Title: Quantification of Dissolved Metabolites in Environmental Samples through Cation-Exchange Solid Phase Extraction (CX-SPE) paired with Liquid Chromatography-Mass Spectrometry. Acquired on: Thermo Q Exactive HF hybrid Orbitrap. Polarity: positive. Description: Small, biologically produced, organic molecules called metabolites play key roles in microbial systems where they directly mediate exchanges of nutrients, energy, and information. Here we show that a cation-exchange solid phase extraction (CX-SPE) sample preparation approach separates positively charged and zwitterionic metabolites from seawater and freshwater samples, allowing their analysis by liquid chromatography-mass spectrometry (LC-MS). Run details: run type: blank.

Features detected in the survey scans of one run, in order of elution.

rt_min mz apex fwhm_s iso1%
3.81 108.081 2.4e4 103 -
3.83 160.097 8.0e4 483 -
3.83 315.002 3.9e4 4 -
3.83 154.050 3.3e4 18 -
3.83 121.076 2.1e4 24 -
3.83 436.343 2.0e4 8 -
3.83 148.112 1.7e4 8 -
3.84 298.176 4.1e4 274 -
3.84 117.103 2.1e4 4 -
3.86 210.149 7.1e4 24 -
3.86 139.098 2.5e4 31 -
3.86 246.134 2.1e4 10 -
3.86 149.060 2.0e4 14 -
3.87 62.983 1.3e5 175 -
3.87 98.061 9.2e4 21 -
3.87 61.062 2.3e4 45 -
3.87 208.133 2.1e4 7 -
3.89 103.087 1.2e5 6 -
3.89 252.196 7.1e4 9 -
3.89 142.098 5.6e4 28 -
3.89 294.207 4.7e4 22 -
3.89 145.097 4.3e4 25 -
3.89 244.264 2.7e4 37 -
3.89 190.098 2.1e4 16 -
3.89 302.223 2.0e4 7 -
3.89 227.731 1.9e4 21 -
3.89 173.071 1.6e4 9 -
3.91 206.118 1.0e5 34 -
3.91 268.191 4.2e4 13 -
3.92 200.128 7.2e4 7 -
3.92 280.191 6.1e4 9 -
3.92 65.027 5.6e4 252 -
3.92 278.212 4.2e4 17 -
3.92 97.065 3.5e4 97 -
3.92 228.160 3.1e4 10 -
3.92 226.144 3.1e4 9 -
3.92 154.123 2.8e4 63 -
3.92 214.144 2.4e4 10 -
3.92 167.093 2.3e4 9 -
3.92 254.139 2.2e4 9 -
3.94 238.180 1.3e5 9 -
3.94 298.202 1.3e5 9 -
3.94 230.248 9.4e4 20 -
3.94 270.170 9.3e4 17 -
3.94 315.301 3.9e4 22 -
3.94 102.055 3.1e4 22 -
3.94 111.081 3.0e4 17 -
3.94 281.150 2.8e4 116 -
3.94 411.090 2.1e4 15 -
3.94 67.030 2.0e4 10 -
3.94 99.068 1.8e4 11 -
3.95 299.160 2.7e4 134 -
3.95 148.039 2.3e4 14 -
3.95 286.202 2.1e4 25 -
3.98 164.107 3.0e4 18 -
3.98 407.050 3.0e4 92 -
3.98 475.297 2.5e4 59 -
3.98 436.343 2.1e4 6 -
3.98 149.117 1.8e4 8 -
3.98 493.327 1.8e4 5 -
3.98 143.154 1.7e4 12 -
4.00 292.036 8.3e4 122 -
4.00 154.098 3.0e4 132 -
4.00 153.066 3.0e4 75 -
4.00 474.145 2.5e4 29 -
4.00 244.154 2.4e4 21 -
4.00 84.045 2.3e4 41 -
4.00 111.044 2.2e4 16 -
4.00 366.211 2.2e4 24 -
4.00 227.184 1.7e4 13 -
4.00 148.097 1.7e4 7 -
4.02 288.290 4.7e4 222 -
4.02 288.196 4.5e4 34 -
4.02 145.017 2.6e4 6 -
4.02 252.123 2.6e4 164 -
4.02 316.176 2.4e4 74 -
4.02 261.160 2.3e4 13 -
4.02 127.050 2.0e4 13 -
4.03 66.035 6.4e4 413 -
4.03 512.504 2.5e4 6 -
4.03 225.123 2.4e4 11 -
4.03 240.123 2.4e4 21 -
4.03 416.215 1.8e4 11 -
4.03 258.243 1.8e4 8 -
4.03 398.994 1.7e4 9 -
4.05 208.170 3.1e4 58 -
4.05 159.999 1.9e4 8 -
4.05 227.110 1.7e4 6 -
4.08 67.042 5.3e4 490 -
4.08 222.149 2.6e4 15 -
4.08 163.087 2.4e4 15 -
4.08 126.970 1.7e4 6 -
4.09 131.082 2.5e4 82 -
4.09 288.145 2.2e4 12 -
4.09 82.946 2.1e4 12 -
4.11 227.212 8.9e4 295 -
4.11 161.005 3.0e4 14 -
4.11 255.207 1.8e4 5 -
4.11 324.077 1.7e4 10 -
4.11 207.124 1.7e4 14 -
4.13 178.053 1.4e5 41 -
4.13 405.200 8.6e4 125 -
4.13 258.170 5.9e4 18 -
4.13 209.102 2.6e4 15 -
4.13 371.229 2.5e4 61 -
4.13 288.207 2.4e4 22 -
4.13 398.265 2.3e4 16 -
4.13 114.055 2.2e4 16 -
4.13 172.133 2.1e4 7 -
4.13 114.067 1.9e4 13 -
4.13 301.203 1.9e4 12 -
4.14 172.097 3.6e4 35 -
4.14 82.066 2.7e4 51 -
4.14 141.114 2.6e4 34 -
4.14 256.264 2.1e4 11 -
4.14 183.102 2.1e4 24 -
4.14 302.139 1.9e4 14 -
4.14 385.197 1.9e4 7 -
4.14 106.066 1.7e4 8 -
4.16 205.097 4.9e4 31 -
4.16 302.223 2.9e4 25 -
4.16 398.125 2.3e4 22 -
4.16 406.057 2.1e4 13 -
4.16 240.142 2.1e4 10 -
4.17 146.081 4.6e4 26 -
4.17 84.081 2.1e4 20 -
4.17 391.190 1.7e4 5 -
4.17 363.192 1.7e4 10 -
4.17 169.134 1.6e4 7 -
4.19 225.123 2.4e4 13 -
4.20 240.123 2.3e4 15 -
4.20 242.285 1.9e4 23 -
4.22 721.508 7.0e4 326 -
4.22 540.535 2.4e4 37 -
4.22 184.170 2.2e4 26 -
4.22 436.342 2.0e4 8 -
4.24 89.080 3.1e4 16 -
4.24 388.254 2.5e4 6 -
4.24 505.121 2.5e4 24 -
4.24 120.066 2.3e4 23 -
4.24 177.114 2.1e4 7 -
4.24 392.192 2.0e4 9 -
4.24 191.129 1.9e4 13 -
4.24 254.139 1.8e4 6 -
4.25 105.045 1.4e5 61 -
4.25 244.118 2.2e4 9 -
4.25 663.454 1.9e4 9 -
4.25 126.055 1.6e4 9 -
4.25 89.060 1.5e4 8 -
4.27 277.155 2.4e4 30 -
4.27 318.300 2.3e4 15 -
4.27 247.166 2.1e4 18 -
4.27 108.056 1.9e4 21 -
4.27 258.243 1.7e4 5 -
4.27 250.144 1.6e4 9 -
4.28 175.098 2.8e4 19 -
4.28 464.993 2.6e4 21 -
4.28 131.163 2.5e4 75 -
4.28 396.109 2.5e4 8 -
4.28 237.123 2.3e4 10 -
4.28 137.082 2.1e4 9 -
4.28 180.113 2.1e4 17 -
4.28 240.233 1.5e4 8 -
4.30 126.078 2.9e4 23 -
4.30 110.080 2.8e4 71 -
4.30 244.264 2.5e4 8 -
4.30 217.107 2.1e4 23 -
4.30 161.096 2.1e4 12 -
4.30 168.066 1.8e4 9 -
4.30 147.055 1.8e4 6 -
4.31 164.038 1.0e5 25 -
4.31 297.181 3.9e4 29 -
4.31 117.103 3.2e4 32 -
4.31 337.184 2.6e4 21 -
4.31 421.234 2.4e4 55 -
4.31 445.668 2.2e4 12 -
4.31 167.118 2.1e4 62 -
4.31 149.060 1.8e4 8 -
4.33 136.112 1.8e4 12 -
4.33 82.053 1.8e4 20 -
4.35 150.092 2.1e4 47 -
4.35 232.155 1.6e4 9 -
4.36 466.990 2.1e4 8 -
4.36 163.123 2.0e4 15 -
4.36 218.211 1.9e4 19 -
4.36 300.145 1.7e4 15 -
4.38 188.128 2.0e4 8 -
4.39 144.928 2.8e4 116 -
4.39 240.142 2.1e4 6 -
4.39 234.186 2.0e4 16 -
4.41 430.020 2.3e4 30 -
4.41 255.207 1.9e4 20 -
4.43 139.098 2.5e4 23 -
4.43 163.087 1.9e4 10 -
4.43 493.327 1.6e4 10 -
4.44 257.152 9.8e4 11 -
4.44 153.077 2.2e4 10 -
4.44 381.239 1.9e4 8 -
4.44 331.187 1.7e4 8 -
4.46 141.066 3.7e4 28 -
4.46 284.150 3.3e4 53 -
4.46 207.124 2.5e4 45 -
4.46 213.160 2.4e4 10 -
4.46 151.033 2.2e4 9 -
4.46 168.138 1.7e4 7 -
4.47 236.128 3.3e4 104 -
4.49 167.082 2.6e4 39 -
4.49 229.199 2.6e4 102 -
4.49 209.013 2.0e4 5 -
4.49 177.033 1.8e4 7 -
4.49 168.102 1.8e4 7 -
4.50 97.040 6.3e4 26 -
4.50 403.234 3.5e4 106 -
4.50 194.129 2.2e4 24 -
4.50 247.166 2.0e4 23 -
4.50 103.956 1.9e4 21 -
4.50 301.203 1.8e4 53 -
4.52 126.078 2.9e4 22 -
4.52 461.139 2.7e4 72 -
4.52 366.211 2.1e4 26 -
4.52 154.123 2.1e4 7 -
4.54 164.071 3.6e4 30 -
4.54 226.122 2.7e4 36 -
4.54 539.127 2.7e4 37 -
4.54 308.197 2.1e4 28 -
4.54 224.092 2.1e4 55 -
4.54 114.067 2.0e4 21 -
4.54 412.993 2.0e4 6 -
4.54 382.201 2.0e4 10 -
4.54 94.053 1.9e4 25 -
4.54 252.138 1.9e4 9 -
4.55 312.276 4.7e4 174 -
4.55 302.306 3.8e4 274 -
4.55 302.223 2.7e4 27 -
4.55 177.113 2.4e4 13 -
4.55 85.040 1.8e4 15 -
4.57 258.080 8.0e4 43 -
4.57 405.135 3.7e4 37 -
4.57 294.952 3.6e4 167 -
4.57 285.189 2.8e4 30 -
4.57 340.123 2.6e4 48 -
4.57 153.102 2.4e4 67 -
4.57 244.264 2.3e4 26 -
4.57 244.118 1.9e4 22 -
4.57 244.097 1.9e4 17 -
4.57 329.171 1.7e4 18 -
4.58 167.045 8.8e4 18 -
4.58 133.064 5.2e4 308 -
4.58 225.098 2.9e4 10 -
4.58 217.089 2.2e4 8 -
4.58 167.154 2.1e4 8 -
4.60 257.152 9.4e4 9 -
4.60 192.102 6.6e4 64 -
4.60 503.124 5.9e4 76 -
4.60 192.066 4.8e4 25 -
4.60 384.157 4.0e4 33 -
4.60 219.113 3.9e4 34 -
4.60 294.033 3.5e4 123 -
4.60 164.107 2.4e4 89 -
4.60 493.327 1.7e4 12 -
4.61 225.123 2.0e4 8 -
4.61 244.154 1.8e4 9 -
4.61 381.238 1.7e4 6 -
4.63 137.023 2.9e4 35 -
4.63 217.107 2.0e4 9 -
4.63 164.118 1.7e4 9 -
4.65 211.296 3.3e4 187 -
4.65 212.899 3.2e4 127 -
4.65 399.972 2.9e4 83 -
4.65 217.126 2.7e4 60 -
4.65 398.126 2.5e4 54 -
4.65 144.102 2.3e4 23 -
4.65 132.056 2.2e4 25 -
4.65 210.185 1.9e4 17 -
4.66 224.165 2.2e4 30 -
4.66 82.049 2.0e4 15 -
4.66 261.160 1.9e4 17 -
4.66 202.108 1.7e4 8 -
4.68 274.181 4.0e4 52 -
4.68 313.144 3.1e4 154 -
4.68 61.062 2.7e4 99 -
4.68 385.197 2.0e4 8 -
4.68 216.159 1.9e4 10 -
4.68 352.260 1.8e4 25 -
4.69 173.063 2.5e4 18 -
4.69 88.051 2.2e4 60 -
4.69 175.079 2.1e4 27 -
4.69 227.723 1.9e4 10 -
4.69 82.053 1.9e4 18 -
4.69 105.070 1.7e4 11 -
4.69 191.129 1.6e4 8 -
4.71 103.087 1.4e5 4 -
4.71 112.062 1.4e5 15 -
4.71 225.033 5.5e4 18 -
4.71 84.045 2.4e4 37 -
4.71 108.056 2.2e4 14 -
4.72 506.206 2.9e4 88 -
4.72 416.215 2.3e4 17 -
4.72 397.398 2.0e4 5 -
4.72 180.113 1.8e4 7 -
4.74 120.066 2.7e4 70 -
4.74 152.118 1.6e4 6 -
4.76 257.152 9.1e4 4 -
4.76 120.102 3.6e4 10 -
4.76 86.097 2.2e4 22 -
4.76 214.180 2.1e4 7 -
4.77 227.184 2.5e4 21 -
4.77 258.243 2.3e4 17 -
4.77 121.076 2.0e4 13 -
4.77 245.079 1.8e4 10 -
4.77 410.184 1.8e4 16 -
4.77 148.112 1.7e4 20 -
4.79 213.160 2.2e4 69 -
4.79 255.207 1.8e4 12 -
4.79 113.060 1.6e4 9 -
4.80 475.297 2.7e4 33 -
4.80 139.076 2.3e4 39 -
4.80 288.207 2.3e4 25 -
4.80 226.211 2.0e4 30 -
4.80 216.124 1.8e4 6 -
4.80 168.102 1.6e4 11 -
4.82 201.095 1.1e5 94 -
4.82 358.163 4.1e4 125 -
4.82 112.040 2.3e4 26 -
4.82 485.064 2.2e4 20 -
4.82 319.055 1.9e4 10 -
4.82 363.192 1.6e4 9 -
4.83 227.110 2.4e4 43 -
4.83 308.197 2.0e4 21 -
4.83 388.254 1.9e4 9 -
4.83 191.143 1.8e4 8 -
4.83 180.109 1.6e4 8 -
4.83 240.143 1.5e4 11 -
4.85 134.118 4.2e4 29 -
4.85 314.180 2.2e4 19 -
4.85 172.133 1.8e4 11 -
4.85 200.128 1.6e4 8 -
4.87 153.077 2.0e4 20 -
4.88 164.118 1.9e4 6 -
4.88 235.108 1.7e4 35 -
4.90 273.089 1.5e5 26 16
4.90 104.107 2.8e4 35 -
4.90 179.082 2.4e4 22 -
4.90 161.096 2.2e4 20 -
4.90 344.228 2.0e4 12 -
4.90 385.197 1.9e4 14 -
4.91 244.118 2.3e4 7 -
4.91 397.398 2.0e4 22 -
4.91 247.166 2.0e4 5 -
4.91 61.068 1.7e4 14 -
4.91 147.055 1.7e4 7 -
4.93 257.152 9.3e4 16 -
4.93 78.956 2.3e4 76 -
4.93 331.187 1.9e4 8 -
4.93 372.229 1.9e4 12 -
4.93 154.123 1.8e4 7 -
4.94 174.113 2.0e4 16 -
4.94 398.265 1.9e4 7 -
4.96 110.097 2.3e4 28 -
4.96 139.098 2.1e4 37 -
4.98 550.709 2.9e4 39 -
4.98 131.163 2.4e4 25 -
4.98 175.098 2.2e4 47 -
4.98 391.190 2.1e4 58 -
4.99 89.072 5.9e4 30 -
4.99 532.440 4.1e4 425 -
4.99 505.121 2.6e4 8 -
4.99 474.145 2.3e4 12 -
4.99 167.118 1.9e4 6 -
4.99 220.170 1.7e4 7 -
4.99 234.186 1.7e4 10 -
4.99 118.069 1.6e4 6 -
5.01 273.976 3.4e4 61 -
5.01 149.060 1.6e4 10 -
5.01 258.169 1.6e4 7 -
5.02 656.254 5.1e4 81 -
5.02 244.264 2.5e4 11 -
5.02 445.667 2.4e4 8 -
5.02 217.107 2.1e4 19 -
5.02 182.118 1.9e4 23 -
5.04 105.045 1.2e5 33 -
5.04 420.121 7.5e4 134 -
5.04 141.047 3.0e4 21 -
5.04 406.204 2.5e4 23 -
5.04 277.155 2.3e4 44 -
5.04 96.058 2.2e4 89 -
5.04 226.122 2.1e4 10 -
5.04 209.129 1.9e4 17 -
5.04 366.250 1.6e4 8 -
5.06 213.094 1.3e5 13 -
5.06 346.118 2.8e4 35 -
5.06 150.092 2.4e4 12 -
5.06 163.087 2.1e4 17 -
5.06 177.114 2.0e4 9 -
5.07 136.062 1.4e5 23 -
5.07 255.207 1.8e4 9 -
5.09 274.111 4.3e4 27 -
5.09 126.055 1.7e4 7 -
5.09 88.051 1.7e4 4 -
5.09 256.264 1.6e4 10 -
